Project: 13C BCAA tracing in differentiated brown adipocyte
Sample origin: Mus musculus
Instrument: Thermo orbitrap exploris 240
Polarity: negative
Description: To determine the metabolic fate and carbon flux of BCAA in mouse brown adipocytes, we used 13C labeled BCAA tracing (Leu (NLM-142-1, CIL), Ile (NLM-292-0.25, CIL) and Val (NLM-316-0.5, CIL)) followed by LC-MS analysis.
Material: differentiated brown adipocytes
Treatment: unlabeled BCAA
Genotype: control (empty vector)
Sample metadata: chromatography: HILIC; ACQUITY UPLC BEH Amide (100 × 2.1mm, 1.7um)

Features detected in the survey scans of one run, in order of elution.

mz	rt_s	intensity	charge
282.0335	425	1.5e5	-
204.9706	425	1.4e5	-
258.9824	425	1.3e5	-
85.0294	425	1.2e5	-
166.9837	425	1.2e5	-
286.9738	425	1.1e5	-
201.0256	425	1.0e5	-
262.9553	425	8.9e4	-
487.1780	425	8.7e4	-
346.1254	425	8.1e4	-
483.1332	425	8.1e4	-
222.0620	426	9.2e5	-
547.1687	426	7.7e5	-
87.0087	426	6.4e5	-
114.0197	426	5.7e5	-
341.1084	426	5.7e5	1
199.0013	426	4.1e5	-
130.0510	426	3.6e5	-
401.1298	426	3.6e5	-
404.1043	426	3.1e5	-
156.0303	426	3.0e5	-
281.0045	426	2.7e5	-
115.0037	426	2.6e5	-
321.0805	426	2.6e5	-
191.0198	426	2.5e5	-
269.0879	426	2.5e5	-
203.0868	426	2.5e5	-
177.0404	426	2.2e5	-
324.0939	426	2.2e5	-
324.0510	426	1.7e5	-
253.0564	426	1.5e5	-
365.0893	426	1.3e5	-
158.0095	426	1.3e5	-
163.0248	426	1.3e5	-
303.9973	426	1.2e5	-
166.9751	426	1.2e5	-
403.0832	426	1.1e5	-
379.0821	426	9.2e4	-
184.9379	426	9.2e4	-
184.0285	426	8.0e4	-
